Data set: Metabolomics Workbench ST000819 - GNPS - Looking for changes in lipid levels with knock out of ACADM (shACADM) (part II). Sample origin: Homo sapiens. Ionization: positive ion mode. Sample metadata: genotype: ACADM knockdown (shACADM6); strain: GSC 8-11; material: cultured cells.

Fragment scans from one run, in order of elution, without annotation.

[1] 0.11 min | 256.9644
59.062 9
89.034 6
98.975 16
113.950 5
131.080 12
154.934 7
154.977 5
156.067 5
173.127 49
198.961 5
215.136 16
240.126 17
240.144 9
256.965 100

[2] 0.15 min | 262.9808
83.000 16
98.976 9
101.009 34
104.994 60
132.138 61
143.018 26
143.038 8
143.055 40
162.005 12
181.087 9
203.064 8
203.075 19
203.114 31
262.981 100

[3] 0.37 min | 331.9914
234.013 33
249.988 100
331.991 29

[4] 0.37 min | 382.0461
112.897 5
218.040 100
225.052 21
234.012 6
249.984 22
267.973 4
284.029 4
284.080 3
284.126 79
300.008 19
300.044 28
300.106 5
322.103 7
382.045 36

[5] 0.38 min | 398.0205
218.038 10
234.013 100
249.987 6
300.004 4
300.044 3
316.017 32
398.021 50

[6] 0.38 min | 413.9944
234.014 37
249.987 100
316.018 17
331.991 29
413.994 42

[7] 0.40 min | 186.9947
104.993 100
112.895 16
169.084 3
186.994 50

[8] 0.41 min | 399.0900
136.940 100
202.969 4
218.942 62
234.916 21
235.017 2
300.946 76
316.920 46
399.090 69

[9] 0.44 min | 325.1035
144.925 4
160.900 18
180.054 3
195.043 4
209.056 3
212.034 2
212.114 4
243.098 3
251.065 2
307.211 2
308.187 2
308.217 3
308.255 2
325.105 100

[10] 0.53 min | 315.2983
59.067 2
88.077 4
88.114 100
92.060 3
149.061 4
172.103 6
197.055 3
220.220 3
298.129 3
298.161 5
298.225 4
298.242 4
298.314 2
315.296 44

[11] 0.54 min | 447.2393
59.064 11
60.067 2
60.083 1
105.072 1
121.066 1
310.135 1
349.186 1
364.956 1
388.184 3
412.216 1
429.174 1
430.192 3
447.239 100

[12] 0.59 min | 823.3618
409.162 28
425.133 2
437.193 100
823.365 43

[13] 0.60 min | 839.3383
425.136 31
453.167 100
839.339 18

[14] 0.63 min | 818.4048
119.085 9
135.081 3
267.121 2
281.137 6
387.178 30
404.207 18
415.211 100
432.237 58
818.400 57

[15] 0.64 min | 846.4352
119.085 9
135.080 2
281.137 4
415.211 100
432.238 55
846.440 40

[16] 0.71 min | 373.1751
59.063 80
59.087 4
74.104 4
88.113 34
98.975 4
133.102 7
271.941 12
317.104 4
331.208 5
355.298 6
356.106 17
356.122 9
356.161 14
373.179 100

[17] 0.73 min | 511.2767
88.111 4
97.077 38
125.103 2
212.244 3
230.251 3
413.273 4
414.314 3
429.120 4
429.145 3
429.242 3
453.148 6
453.165 13
494.264 7
511.276 100

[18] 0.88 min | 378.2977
74.104 5
102.128 100
155.112 4
227.189 5
256.962 22
257.965 23
277.120 5
279.095 10
343.199 7
343.227 4
343.267 10
361.150 6
361.187 9
378.300 83

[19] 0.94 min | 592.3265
88.075 1
88.112 16
89.060 2
169.197 1
257.250 3
327.208 2
336.117 2
407.256 2
495.391 21
512.416 43
575.347 1
592.327 100

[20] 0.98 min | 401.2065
59.063 66
88.077 4
88.113 32
89.115 13
249.184 4
296.955 7
340.324 4
340.989 9
341.079 3
341.094 7
349.270 3
366.306 12
384.305 11
401.206 100

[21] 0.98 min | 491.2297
59.064 16
207.093 2
335.123 2
357.151 2
409.162 3
431.177 2
431.204 6
432.228 1
474.396 3
491.230 100

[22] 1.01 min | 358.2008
88.114 4
149.023 5
152.060 4
167.088 3
205.085 5
228.093 4
256.962 29
274.968 3
313.139 7
313.159 5
323.256 3
341.094 100
341.208 3
358.200 46

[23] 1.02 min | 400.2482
85.030 8
88.077 6
88.113 100
300.163 6
341.265 2
382.308 2
383.289 2
400.249 61

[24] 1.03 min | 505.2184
105.071 26
133.087 15
184.068 6
184.082 10
355.266 7
364.254 6
408.340 57
425.368 57
445.223 12
445.269 5
449.152 6
460.945 14
487.300 8
505.225 100

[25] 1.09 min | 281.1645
57.073 6
121.028 6
122.032 5
123.033 3
149.024 60
150.025 95
151.027 100
160.993 3
161.002 3
206.088 8
207.092 13
225.107 3
263.237 3
281.163 43

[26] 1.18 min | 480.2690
121.068 4
133.089 5
177.108 9
247.207 5
291.227 3
308.288 5
339.252 100
379.159 5
400.305 5
408.749 8
445.361 6
463.373 7
471.817 28
480.267 61

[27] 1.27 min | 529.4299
59.063 13
102.056 5
313.274 82
339.285 7
340.292 23
387.281 5
388.290 60
471.390 2
476.280 4
494.291 14
512.295 40
529.430 100

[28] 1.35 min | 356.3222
59.064 28
88.114 22
165.094 5
227.127 15
296.289 6
304.304 5
315.151 5
321.280 6
324.288 9
339.193 15
339.249 17
339.289 15
339.348 37
356.325 100

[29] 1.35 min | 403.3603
85.030 7
111.007 2
129.018 12
139.002 8
157.013 7
185.081 16
213.075 4
217.034 5
259.153 9
273.096 5
329.158 13
341.270 6
361.223 5
403.362 100

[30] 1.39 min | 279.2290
57.073 3
88.115 4
98.976 41
121.029 4
149.023 100
158.996 45
159.031 23
201.046 44
205.088 11
219.018 7
219.053 20
219.092 6
223.101 3
279.231 5

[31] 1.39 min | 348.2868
83.088 2
98.981 4
147.116 3
174.990 4
179.142 2
206.126 3
253.191 3
313.167 5
313.272 12
330.998 7
331.135 3
331.258 3
331.284 10
348.286 100

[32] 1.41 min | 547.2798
59.063 11
133.084 4
165.087 3
177.110 3
184.072 13
185.075 5
209.119 3
248.205 3
291.228 3
292.230 7
404.233 10
529.360 3
530.375 47
547.276 100

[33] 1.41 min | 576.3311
88.076 1
88.114 21
133.087 2
184.071 2
283.174 3
390.289 3
457.224 1
479.399 15
496.422 19
516.233 5
518.328 3
540.223 1
559.387 1
576.330 100

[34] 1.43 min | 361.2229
106.037 10
129.016 83
139.002 11
157.007 13
163.077 44
164.077 50
185.080 94
240.984 41
256.999 15
258.999 16
259.149 96
284.216 14
344.279 11
361.226 100

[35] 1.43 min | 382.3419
59.064 47
88.115 3
102.097 3
149.020 4
336.325 3
347.207 2
347.273 2
347.292 2
364.281 6
365.220 6
365.262 3
365.309 3
365.335 2
382.340 100

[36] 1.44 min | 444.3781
57.078 3
59.063 17
89.062 4
132.139 4
133.092 4
151.096 10
185.120 9
347.315 39
364.347 18
399.245 6
409.274 3
427.346 8
427.367 7
444.374 100

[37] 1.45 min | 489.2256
105.070 25
119.049 12
181.054 3
249.105 4
293.107 3
369.160 9
369.182 8
383.141 10
392.341 21
409.356 5
429.260 4
454.339 3
471.348 3
489.228 100

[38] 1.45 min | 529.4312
59.064 11
102.056 5
244.188 3
313.272 21
340.286 4
387.292 4
388.294 36
471.390 4
476.276 2
494.281 16
511.274 2
511.303 8
512.301 28
529.436 100

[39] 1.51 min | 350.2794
83.088 39
109.106 13
224.097 15
225.198 100
235.208 49
263.205 16
267.155 12
268.194 41
315.194 22
315.261 13
315.278 27
333.162 14
333.283 76
333.314 21

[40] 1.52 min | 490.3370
88.076 2
88.113 80
105.070 2
207.105 4
391.329 2
455.344 5
473.260 2
473.342 2
473.396 10
490.338 100

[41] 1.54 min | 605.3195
59.063 5
102.055 4
177.123 3
178.128 3
263.165 5
264.160 4
389.306 100
547.368 3
570.326 6
588.331 32
588.430 5
605.320 75

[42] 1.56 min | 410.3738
59.064 64
88.115 4
132.138 19
219.176 3
309.178 4
323.209 4
327.172 3
350.126 3
375.260 4
392.333 9
393.231 10
393.317 10
393.333 12
410.373 100

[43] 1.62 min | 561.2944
59.064 11
133.085 1
404.249 2
502.243 1
544.392 3
561.292 100

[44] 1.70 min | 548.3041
105.072 1
119.084 3
162.951 2
184.072 7
249.115 2
383.186 3
451.379 1
461.250 1
489.236 9
492.274 2
503.243 18
530.349 2
531.334 2
548.306 100

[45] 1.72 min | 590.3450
88.113 17
146.978 2
177.113 2
283.171 2
391.323 6
473.261 7
492.351 2
493.409 12
503.251 2
510.436 30
530.197 3
532.340 17
573.391 1
590.344 100

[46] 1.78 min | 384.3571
59.063 35
88.114 3
165.089 1
227.128 4
255.124 2
297.237 1
334.308 1
335.294 5
343.195 1
352.321 7
367.280 4
367.316 2
367.359 1
384.355 100

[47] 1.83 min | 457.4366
59.065 7
88.079 9
88.114 84
103.089 2
132.138 4
210.188 2
328.292 26
334.310 3
335.297 3
336.334 4
422.276 12
440.286 15
440.337 2
457.434 100

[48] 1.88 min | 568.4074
104.108 3
184.073 12
492.345 8
510.355 100
568.408 14

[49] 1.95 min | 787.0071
473.263 17
532.336 100
787.008 29

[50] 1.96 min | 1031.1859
104.107 1
492.349 1
510.354 4
511.358 2
532.336 3
533.341 1
1019.702 11
1020.703 9
1031.186 100

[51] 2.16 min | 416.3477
59.063 61
295.195 4
296.198 12
356.220 3
399.249 3
416.347 100

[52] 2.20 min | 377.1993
82.076 1
165.125 2
217.166 2
256.962 23
257.094 2
295.195 23
317.006 2
317.019 4
317.186 12
335.185 2
336.216 3
360.281 2
360.314 3
377.197 100

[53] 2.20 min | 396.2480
209.117 3
269.222 3
287.234 6
295.193 100
313.202 5
336.222 5
355.211 16
379.284 9
396.252 21

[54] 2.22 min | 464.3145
171.140 2
292.300 15
303.193 2
310.311 10
343.017 3
390.273 3
402.261 3
429.078 2
429.318 2
429.375 1
431.078 2
446.304 12
447.319 3
464.311 100

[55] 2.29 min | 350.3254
55.064 4
85.104 7
88.107 3
89.061 15
95.095 4
113.064 4
133.087 12
151.096 53
227.197 2
266.173 2
333.014 4
333.168 5
333.299 100
350.321 68

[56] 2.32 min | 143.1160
59.064 43
60.048 10
60.084 4
83.000 2
84.083 26
101.009 3
101.072 3
101.108 67
102.092 26
125.057 2
125.097 2
125.109 5
143.118 100

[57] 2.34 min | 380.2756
81.020 14
94.028 11
150.088 11
164.104 9
178.120 13
192.135 10
193.144 54
221.175 52
222.146 75
238.144 14
250.177 52
266.171 13
334.270 30
380.277 100

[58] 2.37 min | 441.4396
88.078 4
88.113 45
321.211 100
322.218 4
354.337 7
381.229 20
381.258 4
383.307 6
441.441 56

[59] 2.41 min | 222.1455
98.977 6
101.056 18
102.966 17
119.064 5
119.093 7
140.002 5
144.055 5
150.100 2
163.039 2
163.073 3
176.106 2
180.974 31
180.991 4
222.147 100

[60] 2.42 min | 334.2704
71.082 4
81.068 5
125.092 2
131.087 3
187.128 5
213.152 5
251.136 4
256.968 4
299.209 11
299.223 3
317.253 6
317.272 11
317.310 5
334.272 100

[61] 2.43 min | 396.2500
118.126 2
194.093 8
208.104 2
209.116 50
237.115 2
238.121 15
295.190 9
309.183 2
309.243 2
336.181 7
379.182 2
379.292 3
379.305 6
396.250 100

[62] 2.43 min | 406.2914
164.109 8
221.174 17
223.056 10
250.177 94
260.195 33
261.205 65
290.212 8
306.202 75
360.279 13
376.317 49
389.105 6
389.300 6
404.271 6
406.291 100

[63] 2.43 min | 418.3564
59.063 48
60.066 7
81.072 3
88.114 5
135.116 2
271.192 5
336.178 7
336.195 4
383.269 9
383.317 36
400.293 3
401.284 8
401.337 6
418.351 100

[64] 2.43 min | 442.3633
59.063 45
88.077 1
88.114 10
89.116 3
321.208 7
322.216 11
327.291 3
355.332 2
382.237 3
382.265 3
382.325 1
383.329 2
407.254 4
442.361 100

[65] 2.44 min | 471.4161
74.101 2
88.078 6
88.114 65
118.085 3
118.124 9
121.103 2
321.209 3
325.323 11
411.138 4
471.420 100

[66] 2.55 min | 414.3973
59.063 26
88.113 25
102.130 7
165.094 3
271.142 4
295.190 3
311.288 7
354.226 2
354.333 3
355.341 3
379.336 2
397.251 2
397.297 3
414.394 100

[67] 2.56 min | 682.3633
184.071 1
354.321 1
496.429 1
497.387 1
497.408 1
525.169 2
581.246 8
616.433 1
637.272 1
637.305 12
664.522 1
665.468 2
682.360 100

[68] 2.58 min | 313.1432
59.068 11
83.084 4
91.055 86
95.087 4
121.025 5
149.023 100
205.084 36
253.206 5
294.921 4
295.299 21
296.151 4
296.216 7
296.232 7
313.145 47

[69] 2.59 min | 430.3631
59.063 47
88.114 11
100.113 5
285.288 3
295.195 38
296.196 100
307.256 5
311.297 31
314.209 5
370.226 11
370.254 4
384.323 7
413.232 6
413.349 3

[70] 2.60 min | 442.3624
59.064 36
88.114 23
89.117 8
327.292 8
354.332 1
355.339 1
384.312 1
407.256 6
407.284 1
410.376 2
425.258 2
425.315 3
425.357 2
442.364 100

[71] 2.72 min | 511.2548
104.107 5
105.111 2
181.081 3
184.071 6
213.005 4
353.263 3
377.198 15
391.215 2
437.211 3
451.231 100
493.359 2
511.255 50

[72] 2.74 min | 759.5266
184.076 2
295.192 10
369.233 3
387.235 3
429.251 55
429.306 5
607.455 3
607.472 2
625.479 4
625.509 1
699.274 1
699.489 14
699.517 12
759.526 100

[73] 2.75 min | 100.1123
53.044 6
55.057 72
58.031 4
58.069 5
59.062 3
59.066 4
83.087 57
100.114 100

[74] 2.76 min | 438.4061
59.063 15
59.078 3
89.060 3
133.086 6
239.146 33
251.181 2
266.178 5
403.359 3
421.226 3
421.307 3
421.326 4
421.351 22
421.385 3
438.400 100

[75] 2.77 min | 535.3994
59.062 2
89.061 3
133.085 5
177.113 6
221.136 3
363.159 2
394.334 2
406.242 3
414.757 3
475.297 7
518.245 3
518.361 2
526.884 34
535.397 100

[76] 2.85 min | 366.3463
59.064 100
88.114 12
201.046 4
223.109 5
279.093 36
282.181 2
349.289 3
366.346 65

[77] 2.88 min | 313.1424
91.055 73
138.061 4
149.021 100
170.072 6
205.086 35
212.067 3
212.127 5
239.071 7
271.169 7
277.211 6
278.230 4
296.195 8
296.226 9
313.139 33

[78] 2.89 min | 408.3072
81.020 12
164.104 6
178.120 7
192.136 6
206.151 9
220.166 8
221.175 64
222.183 6
248.161 6
250.177 100
266.172 36
362.303 27
406.293 27
408.308 79

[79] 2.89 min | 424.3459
96.993 7
133.086 4
222.126 11
237.148 100
239.147 19
265.143 5
266.150 35
282.144 4
297.254 5
315.266 13
378.275 4
407.321 39
422.265 29
424.351 31

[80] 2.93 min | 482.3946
89.061 3
97.078 83
133.086 8
177.102 2
227.202 4
283.173 30
386.328 5
447.364 11
464.303 5
465.301 3
465.374 11
465.401 4
465.467 4
482.395 100

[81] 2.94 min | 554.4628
89.061 2
133.085 3
177.112 2
207.032 4
223.062 10
266.997 7
281.051 8
297.084 2
327.199 3
355.067 22
371.100 38
537.133 2
537.433 34
554.459 100

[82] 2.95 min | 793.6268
220.166 3
221.174 31
222.181 4
249.169 2
250.177 31
266.172 15
362.303 14
406.291 12
408.307 100
793.623 40

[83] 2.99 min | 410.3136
81.021 7
165.106 5
207.155 5
221.173 15
222.178 29
223.181 19
250.176 24
251.180 38
252.182 29
267.175 10
268.176 14
364.309 19
408.297 21
410.314 100

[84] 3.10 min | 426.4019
59.064 31
241.149 2
307.252 3
325.230 6
366.126 2
366.303 2
367.281 34
381.348 2
385.235 10
391.354 4
409.243 2
409.335 5
409.368 5
426.403 100

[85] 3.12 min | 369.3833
324.326 70
369.384 100

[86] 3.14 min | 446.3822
59.064 31
60.067 5
228.167 1
309.212 4
310.209 1
326.227 2
405.225 8
405.317 2
411.343 4
429.236 3
429.292 2
429.302 2
429.338 4
446.384 100

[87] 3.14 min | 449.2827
59.064 7
104.992 7
315.226 7
367.281 100
389.260 25
449.287 46

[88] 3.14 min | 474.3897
59.065 14
88.078 14
88.113 100
89.117 24
193.150 3
383.239 5
386.324 4
414.264 10
439.344 21
439.364 7
457.296 5
457.343 4
457.386 16
474.387 61

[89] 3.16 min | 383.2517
309.210 5
323.224 100
324.224 3
325.283 2
341.237 4
383.250 48

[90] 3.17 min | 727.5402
309.208 12
323.224 5
383.246 7
443.266 21
607.494 5
667.514 100
727.537 17

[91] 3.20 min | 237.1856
98.976 100
149.059 19
158.994 49
159.004 11
159.032 46
177.047 10
195.114 13
195.953 16
201.171 12
219.053 18
219.087 11
219.163 15
219.211 14
237.185 54
